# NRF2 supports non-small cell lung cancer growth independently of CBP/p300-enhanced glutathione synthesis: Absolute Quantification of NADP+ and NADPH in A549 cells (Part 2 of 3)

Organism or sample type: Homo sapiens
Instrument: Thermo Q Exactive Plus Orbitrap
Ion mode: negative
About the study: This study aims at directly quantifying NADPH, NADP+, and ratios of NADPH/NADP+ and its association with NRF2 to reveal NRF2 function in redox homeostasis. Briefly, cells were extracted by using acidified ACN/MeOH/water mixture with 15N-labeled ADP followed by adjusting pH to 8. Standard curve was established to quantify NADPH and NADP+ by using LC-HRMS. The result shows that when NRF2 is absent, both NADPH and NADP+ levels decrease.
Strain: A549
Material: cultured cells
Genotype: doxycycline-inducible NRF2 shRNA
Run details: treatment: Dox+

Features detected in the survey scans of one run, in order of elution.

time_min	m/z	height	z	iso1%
0.64	285.086	6.7e5	-	-
0.64	704.078	4.3e5	-	-
0.64	312.050	3.7e5	-	-
0.64	241.073	2.3e5	-	-
0.64	661.970	2.1e5	-	-
0.64	223.032	1.9e6	-	-
0.64	294.057	1.4e6	-	-
0.64	458.063	1.3e6	-	-
0.64	540.067	8.0e5	-	-
0.64	279.066	3.4e5	-	-
0.64	182.044	3.1e5	-	-
0.64	294.068	3.1e5	-	-
0.64	428.053	2.8e5	-	-
0.64	199.170	2.5e5	-	-
0.65	376.060	1.4e6	-	-
0.65	326.141	9.0e5	-	-
0.65	244.138	6.1e5	-	-
0.65	583.119	5.0e5	-	-
0.65	744.067	4.6e5	-	-
0.65	456.046	2.8e5	-	-
0.65	126.997	2.4e5	-	-
0.65	176.047	2.2e5	-	-
0.65	580.059	1.4e6	1	17
0.65	662.062	9.0e5	-	-
0.65	501.118	7.8e5	-	-
0.65	141.053	4.0e5	-	-
0.65	141.043	3.6e5	-	-
0.65	375.179	3.5e5	-	-
0.65	687.009	3.3e5	-	-
0.65	566.043	3.2e5	-	-
0.65	141.045	1.7e5	-	-
0.66	293.176	5.3e5	-	-
0.66	572.393	5.0e5	-	-
0.66	623.984	4.3e5	-	-
0.66	699.492	4.2e5	-	-
0.66	142.015	2.5e5	-	-
0.66	387.250	2.4e5	-	-
0.66	600.031	2.3e5	-	-
0.66	157.124	1.4e6	-	-
0.66	754.973	8.4e5	-	-
0.66	719.084	6.5e5	-	-
0.66	389.116	6.0e5	-	-
0.66	402.037	6.0e5	-	-
0.66	168.067	5.4e5	-	-
0.66	471.119	5.3e5	-	-
0.66	801.087	2.9e5	-	-
0.66	432.026	2.5e5	-	-
0.66	596.034	1.7e5	-	-
0.67	528.366	1.8e6	1	33
0.67	590.968	1.7e6	1	15
0.67	524.997	1.5e6	-	-
0.67	672.971	1.4e6	-	-
0.67	637.081	1.1e6	1	21
0.67	413.053	1.0e6	-	-
0.67	194.989	9.6e5	-	-
0.67	135.971	9.1e5	-	-
0.67	813.015	8.4e5	-	-
0.67	419.114	8.3e5	-	-
0.67	426.961	8.2e5	-	-
0.67	112.986	6.4e5	-	-
0.67	746.986	6.2e5	-	-
0.67	716.997	5.6e5	-	-
0.67	320.034	5.6e5	-	-
0.67	836.977	5.5e5	-	-
0.67	484.041	5.5e5	-	-
0.67	148.008	5.4e5	-	-
0.67	541.062	4.1e5	-	-
0.67	514.030	3.9e5	-	-
0.67	518.028	3.6e5	-	-
0.67	658.957	2.8e5	-	-
0.67	610.369	2.7e5	-	-
0.67	442.993	1.9e6	-	-
0.67	582.981	1.8e6	-	-
0.67	552.992	1.8e6	-	-
0.67	156.028	1.5e6	-	-
0.67	508.965	1.2e6	-	-
0.67	634.994	1.1e6	-	-
0.67	664.984	1.1e6	-	-
0.67	337.111	9.8e5	-	-
0.67	240.992	9.0e5	-	-
0.67	653.055	6.4e5	-	-
0.67	606.942	5.6e5	-	-
0.67	688.944	5.3e5	-	-
0.67	495.057	5.1e5	-	-
0.67	238.031	4.7e5	-	-
0.67	540.971	4.2e5	-	-
0.67	524.939	3.5e5	-	-
0.67	510.980	3.2e5	-	-
0.67	735.058	2.8e5	-	-
0.67	475.033	2.8e5	-	-
0.67	549.061	2.7e5	-	-
0.67	576.952	2.7e5	-	-
0.67	63.003	2.5e5	-	-
0.67	430.069	2.4e5	-	-
0.67	613.004	2.4e5	-	-
0.67	598.954	2.3e5	-	-
0.67	623.067	2.1e5	-	-
0.67	280.985	1.5e5	-	-
0.68	489.049	1.7e6	1	19
0.68	249.047	1.7e6	-	-
0.68	407.045	1.5e6	-	-
0.68	331.050	1.1e6	-	-
0.68	571.052	1.0e6	-	-
0.68	272.019	7.6e5	-	-
0.68	224.979	6.7e5	-	-
0.68	385.055	4.2e5	-	-
0.68	338.969	4.1e5	-	-
0.68	395.116	3.7e5	-	-
0.68	446.063	3.7e5	-	-
0.68	404.959	3.4e5	-	-
0.68	477.120	3.3e5	-	-
0.68	568.965	3.1e5	-	-
0.68	186.018	3.0e5	-	-
0.68	852.950	3.0e5	-	-
0.68	456.972	2.9e5	-	-
0.68	350.024	2.8e5	-	-
0.68	365.032	2.7e5	-	-
0.68	375.065	2.7e5	-	-
0.68	246.029	2.6e5	-	-
0.68	517.091	2.6e5	-	-
0.68	584.980	2.3e5	-	-
0.68	457.068	2.3e5	-	-
0.68	748.956	2.2e5	-	-
0.68	516.951	2.1e5	-	-
0.68	593.033	2.1e5	-	-
0.68	559.122	1.9e5	-	-
0.68	348.065	1.8e5	-	-
0.68	205.990	1.8e5	-	-
0.68	341.155	1.7e5	-	-
0.69	167.044	1.8e6	-	-
0.69	313.113	1.5e6	-	-
0.69	129.056	1.5e6	-	-
0.69	211.059	1.1e6	-	-
0.69	74.025	1.0e6	-	-
0.69	262.070	7.3e5	-	-
0.69	128.036	6.0e5	-	-
0.69	282.057	4.5e5	-	-
0.69	158.995	4.4e5	-	-
0.69	429.026	4.4e5	-	-
0.69	364.061	4.4e5	-	-
0.69	505.023	2.6e5	-	-
0.69	344.073	2.0e5	-	-
0.69	229.044	1.9e5	-	-
0.69	325.042	1.4e6	-	-
0.69	396.983	1.1e6	-	-
0.69	560.992	9.0e5	-	-
0.69	220.996	8.9e5	-	-
0.69	354.023	5.0e5	-	-
0.69	202.049	3.9e5	-	-
0.69	347.021	3.9e5	-	-
0.69	467.057	3.8e5	-	-
0.69	283.029	3.7e5	-	-
0.69	243.030	3.5e5	-	-
0.69	486.961	2.9e5	-	-
0.69	276.064	2.8e5	-	-
0.69	293.062	2.8e5	-	-
0.69	538.976	2.6e5	-	-
0.69	632.001	2.6e5	-	-
0.69	557.036	2.5e5	-	-
0.69	374.062	2.3e5	-	-
0.69	631.065	1.4e5	-	-
0.70	200.054	1.9e6	-	-
0.70	243.039	1.7e6	-	-
0.70	131.083	1.0e6	-	-
0.70	385.991	7.9e5	-	-
0.70	439.243	7.7e5	-	-
0.70	467.994	7.6e5	-	-
0.70	534.023	6.8e5	-	-
0.70	184.059	6.4e5	-	-
0.70	458.967	5.1e5	-	-
0.70	303.052	4.9e5	-	-
0.70	549.997	4.6e5	-	-
0.70	438.005	3.2e5	-	-
0.70	616.026	2.8e5	-	-
0.70	428.977	2.7e5	-	-
0.70	374.969	2.5e5	-	-
0.70	265.021	2.5e5	-	-
0.70	353.085	1.8e5	-	-
0.70	483.967	1.6e5	-	-
0.70	370.017	1.9e6	1	10
0.70	180.067	1.7e6	-	-
0.70	452.020	1.6e6	-	-
0.70	478.987	1.3e6	1	19
0.70	239.998	8.4e5	-	-
0.70	102.056	8.3e5	-	-
0.70	300.010	7.0e5	-	-
0.70	303.988	6.8e5	-	-
0.70	219.007	5.2e5	-	-
0.70	322.956	3.0e5	-	-
0.70	208.096	2.8e5	-	-
0.70	383.015	2.6e5	-	-
0.70	410.009	2.3e5	-	-
0.70	456.065	2.1e5	-	-
0.70	302.999	1.9e5	-	-
0.70	64.970	1.9e5	-	-
0.70	494.963	1.8e5	-	-
0.70	521.246	1.8e5	-	-
0.71	292.059	1.4e6	-	-
0.71	118.051	1.3e6	-	-
0.71	366.994	6.6e5	-	-
